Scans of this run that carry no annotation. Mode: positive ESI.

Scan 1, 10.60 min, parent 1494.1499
125.0001 33
184.0737 999
198.0894 12
734.5706 36
760.5862 36

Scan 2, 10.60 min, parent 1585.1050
109.1015 53
117.0703 34
119.0857 39
123.1173 23
131.0859 50
133.1012 25
145.1014 34
184.0737 518
185.0769 54
341.3067 55
354.2798 33
651.5360 999
652.5391 852
710.6910 22

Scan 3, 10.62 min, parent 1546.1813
125.0001 28
184.0737 999
185.0769 13
198.0894 16
760.5870 40
786.6025 36

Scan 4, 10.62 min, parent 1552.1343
125.0001 32
184.0737 999
301.6294 12
760.5849 78

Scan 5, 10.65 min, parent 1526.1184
125.0002 27
184.0737 999
185.0770 14
577.5202 11
734.5695 71
766.5959 18

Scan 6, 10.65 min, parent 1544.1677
125.0002 30
184.0737 999
185.0767 11
198.0895 20
734.5708 32
810.6031 31

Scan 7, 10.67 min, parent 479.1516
86.0972 32
97.0112 999
163.0155 10
479.1527 78

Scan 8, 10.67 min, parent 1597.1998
125.0003 37
184.0737 999
185.0773 58
198.0893 17
760.5860 11
836.6208 12
837.6234 11

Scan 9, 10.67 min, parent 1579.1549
125.0002 36
184.0738 999
185.0772 59
786.6027 31
787.6043 34

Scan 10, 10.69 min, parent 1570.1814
125.0001 30
184.0736 999
198.0897 17
760.5858 37
810.6019 38

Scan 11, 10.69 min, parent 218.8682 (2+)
60.9362 999
67.0549 331
111.2465 343
171.0927 411
172.9930 415
198.0730 632

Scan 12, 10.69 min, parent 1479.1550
104.1073 11
125.0003 29
184.0737 999
185.0771 59
198.0895 15
718.5748 23
719.5771 20
760.5883 15
761.5930 12

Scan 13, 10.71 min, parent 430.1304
97.0112 999
430.1320 58

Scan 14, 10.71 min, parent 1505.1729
104.1074 13
125.0002 31
184.0737 999
185.0773 62
198.0896 20
744.5879 18
745.5961 21
760.5835 13
761.5923 15

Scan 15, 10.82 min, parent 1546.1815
124.9999 29
184.0736 999
198.0896 16
760.5840 35
786.5995 39

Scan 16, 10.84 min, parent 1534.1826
125.0002 27
184.0736 999
198.0893 18
748.5864 46
786.6018 48

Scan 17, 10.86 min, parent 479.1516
97.0112 999
215.6026 12
479.1521 75

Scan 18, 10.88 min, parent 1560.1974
125.0001 30
184.0736 999
198.0892 16
215.0748 11
215.0955 13
651.5312 12
774.6011 36
786.6034 35

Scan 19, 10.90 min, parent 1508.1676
125.0003 29
184.0737 999
198.0889 13
649.5211 11
734.5651 15
748.5849 39
760.5872 33
774.6064 12

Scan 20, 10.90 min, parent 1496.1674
125.0001 30
184.0737 999
198.0889 19
748.5858 99

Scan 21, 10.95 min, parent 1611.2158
125.0002 45
184.0736 999
185.0772 55
198.0895 16
774.6058 22
775.6079 15
836.6173 18
837.6200 18

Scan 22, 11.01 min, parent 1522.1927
125.0002 35
184.0736 999
185.0770 14
198.0896 13
385.2764 16
386.2775 11
603.5365 22
604.5387 26
605.5412 14
748.5853 39
774.6008 31

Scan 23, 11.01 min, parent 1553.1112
107.0860 60
117.0704 52
119.0858 61
121.1015 61
131.0862 63
184.0736 942
185.0773 139
186.0781 52
294.3163 118
307.3005 93
385.2742 999
386.2773 367
392.2932 353
393.2967 91

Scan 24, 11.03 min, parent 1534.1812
125.0003 34
184.0736 999
198.0895 15
760.5840 35
774.6039 33

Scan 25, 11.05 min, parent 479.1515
97.0112 999
215.6221 11
479.1526 70

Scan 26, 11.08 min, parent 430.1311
97.0112 999
430.1315 64

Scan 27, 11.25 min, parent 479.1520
97.0112 999
479.1518 76

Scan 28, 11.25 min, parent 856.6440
60.0814 11
86.0971 58
125.0003 23
184.0737 999
215.2472 12
215.2706 32

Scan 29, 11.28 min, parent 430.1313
97.0112 999
165.0913 13
215.9395 26
430.1312 51

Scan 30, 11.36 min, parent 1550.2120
125.0001 29
184.0736 999
198.0892 16
762.6005 40
788.6172 40

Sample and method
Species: Danio rerio
MS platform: Thermo Q Exactive HF-X Orbitrap
Preparation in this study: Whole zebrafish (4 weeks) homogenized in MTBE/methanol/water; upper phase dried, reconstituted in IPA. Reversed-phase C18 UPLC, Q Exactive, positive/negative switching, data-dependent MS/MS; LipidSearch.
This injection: time: 4 weeks; method: reversed phase C18, positive/negative switching, lipidomics; material: muscle; genotype: wild type; chromatography: Reversed phase; ACQUITY UPLC BEH C18 (100 x 2.1mm,1.7um)
Study: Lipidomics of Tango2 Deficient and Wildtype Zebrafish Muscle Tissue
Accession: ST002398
